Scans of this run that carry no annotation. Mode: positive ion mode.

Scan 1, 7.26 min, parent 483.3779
483.384 100
481.551 5
481.380 13
481.343 8
481.316 5
467.361 6
465.387 5
444.356 13
369.310 5
353.227 6
209.079 7
147.104 6
105.070 8
101.059 5

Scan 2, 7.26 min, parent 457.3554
457.352 100
455.350 8
440.359 3
439.320 3
413.376 4
337.110 4
191.180 3
187.150 3
173.134 4
159.119 3
149.098 4
145.102 3
133.099 3
109.100 3

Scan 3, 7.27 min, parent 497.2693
497.275 100
495.568 14
495.325 16
495.254 9
494.564 32
481.347 7
479.405 12
441.208 25
311.254 7
296.234 11
245.141 8
231.215 7
183.140 7
165.091 7

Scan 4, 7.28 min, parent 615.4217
615.431 100
613.418 31
612.434 17
338.104 8
337.117 11
317.172 7
296.233 9
283.265 7
203.047 17
145.102 8
142.948 8
133.090 8
105.031 9
87.047 11

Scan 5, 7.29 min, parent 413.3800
411.471 81
411.362 76
411.259 83
397.309 47
395.362 100
306.242 51
217.199 61
161.130 86
149.134 51
149.062 99
147.120 67
145.105 47
109.064 92
81.067 47

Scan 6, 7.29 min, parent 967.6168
967.621 100
965.690 7
965.592 10
964.664 6
963.668 16
921.610 8
694.293 7
685.455 6
553.261 7
539.369 9
534.331 6
455.312 7
179.040 6
87.043 11

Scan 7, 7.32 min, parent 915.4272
789.985 2
677.976 3
603.314 7
602.315 32
601.312 100
601.205 3
545.250 5
527.239 6
499.245 6
471.181 2
316.098 2
315.097 7
259.036 5
179.067 2

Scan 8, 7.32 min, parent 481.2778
481.282 100
479.351 16
479.279 4
478.342 4
463.336 5
462.364 4
461.352 7
443.347 9
425.220 6
403.326 4
338.231 4
211.111 4
151.074 4
123.078 5

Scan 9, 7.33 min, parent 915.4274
789.985 2
604.351 2
603.318 11
602.315 33
601.313 100
545.247 4
527.239 4
499.248 3
397.100 2
316.100 2
315.098 8
259.033 7
205.094 2
179.067 4

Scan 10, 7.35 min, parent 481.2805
481.278 100
479.346 12
479.276 5
471.842 3
462.361 4
461.364 4
443.361 5
439.220 3
401.346 3
173.131 3
158.102 3
139.076 3
134.099 3
81.072 4

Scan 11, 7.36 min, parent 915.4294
913.621 5
912.636 5
911.626 11
677.982 5
603.318 7
602.317 30
601.310 100
545.246 4
527.243 6
321.932 5
316.102 5
315.093 4
247.936 5
179.067 5

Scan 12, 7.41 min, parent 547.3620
547.361 100
545.398 10
545.347 13
544.366 5
530.235 4
419.495 4
337.274 4
267.128 7
245.132 4
212.101 5
211.088 7
154.091 5
135.080 7
133.090 6

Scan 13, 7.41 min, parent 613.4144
613.418 100
611.432 17
611.362 13
610.397 9
515.236 11
478.075 8
472.804 10
453.335 12
395.294 9
317.174 10
266.166 8
157.099 11
117.091 18
89.062 9

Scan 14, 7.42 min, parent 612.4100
612.419 100
610.405 14
609.414 10
609.364 4
602.431 5
600.424 6
411.362 7
300.740 5
273.172 6
235.119 5
199.125 4
186.128 7
153.130 5
152.995 7

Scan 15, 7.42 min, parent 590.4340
587.429 35
587.363 34
587.335 35
586.856 53
533.256 61
461.246 42
460.224 43
447.212 40
445.204 32
429.372 33
233.172 59
175.136 34
137.102 34
117.093 100

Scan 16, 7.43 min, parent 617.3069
617.304 100
615.469 27
615.415 28
615.343 12
614.422 26
599.433 12
401.287 11
389.169 10
337.109 7
331.093 10
315.105 8
259.033 16
177.030 8
117.092 9

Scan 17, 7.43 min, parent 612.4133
612.419 100
610.488 6
610.388 6
609.950 7
609.460 7
609.403 10
609.350 8
301.185 5
295.230 6
273.184 8
215.148 6
186.125 7
175.130 6
117.088 7

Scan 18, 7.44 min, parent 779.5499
779.554 100
777.519 11
777.472 10
776.461 14
775.472 12
775.335 6
489.338 6
445.296 6
360.143 6
351.225 6
337.102 14
201.124 6
152.109 7
128.955 6

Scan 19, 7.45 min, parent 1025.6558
1025.656 100
1023.669 6
1021.723 11
980.662 7
979.638 18
681.692 5
483.380 7
444.834 5
332.207 5
299.136 7
245.149 5
171.127 6
167.144 7
87.044 7

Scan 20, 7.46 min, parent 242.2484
242.250 100
226.178 3
224.228 3
222.209 6
205.184 4
180.949 3
142.947 4
111.114 2
107.090 3
105.035 3
85.100 4
84.081 6

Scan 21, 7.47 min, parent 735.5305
735.525 100
733.497 9
733.428 9
732.570 8
732.529 10
732.479 10
732.443 9
729.465 10
637.453 9
556.457 20
420.314 7
407.343 7
365.137 14
337.102 15

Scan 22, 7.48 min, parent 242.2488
242.246 100
209.152 1
207.143 1
193.005 1
184.211 1
173.023 1
162.901 1
141.983 1
125.070 2
116.967 1
97.099 1
87.009 2
84.081 2
83.080 3

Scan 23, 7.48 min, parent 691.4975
691.495 100
689.457 8
689.409 7
688.479 7
685.433 7
683.004 4
661.605 3
655.479 7
505.375 4
399.250 7
377.315 5
366.136 5
348.168 4
337.105 13

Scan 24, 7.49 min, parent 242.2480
242.250 100
218.914 4
170.990 4
166.984 5
160.936 5
142.945 3
109.061 5
99.120 5
85.100 10

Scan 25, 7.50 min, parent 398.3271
398.332 61
396.375 15
381.375 10
381.321 32
380.315 99
380.270 10
198.194 9
177.095 22
163.074 32
140.073 14
138.057 13
137.059 100
117.072 10
111.114 14

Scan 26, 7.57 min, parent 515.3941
515.391 100
513.359 16
512.503 4
509.829 4
496.377 4
400.277 3
339.291 6
297.226 4
239.243 5
231.117 5
213.116 4
123.079 5
111.080 4
89.059 4

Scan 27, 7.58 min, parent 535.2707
535.272 100
533.358 10
532.370 4
507.275 5
493.326 5
448.225 4
447.218 10
435.255 6
434.250 5
433.241 3
433.205 3
405.206 7
404.200 3
393.199 4

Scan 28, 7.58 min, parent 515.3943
515.392 100
513.438 4
513.361 22
512.320 5
461.045 4
442.175 4
339.288 14
302.716 4
298.241 5
225.217 4
165.129 4
137.097 5
107.083 5
81.069 4

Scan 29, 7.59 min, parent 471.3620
471.366 100
469.335 21
469.281 5
457.496 4
453.336 20
451.317 4
343.219 4
289.215 7
263.170 4
187.039 9
175.156 5
171.121 4
107.085 5
95.088 4

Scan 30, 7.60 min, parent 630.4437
627.457 44
619.906 58
619.399 100
604.412 27
577.394 35
532.757 26
456.783 30
367.307 28
244.170 36
233.173 44
206.070 25
185.196 37
175.135 35
117.092 81

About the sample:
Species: Homo sapiens
Acquired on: maXis
Preparation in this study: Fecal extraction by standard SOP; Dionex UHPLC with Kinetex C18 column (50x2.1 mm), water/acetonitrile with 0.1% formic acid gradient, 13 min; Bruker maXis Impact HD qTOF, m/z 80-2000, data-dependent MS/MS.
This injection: material: feces
Data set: Danone fermentation study
Tags: fecal, fermentation, fermented foods
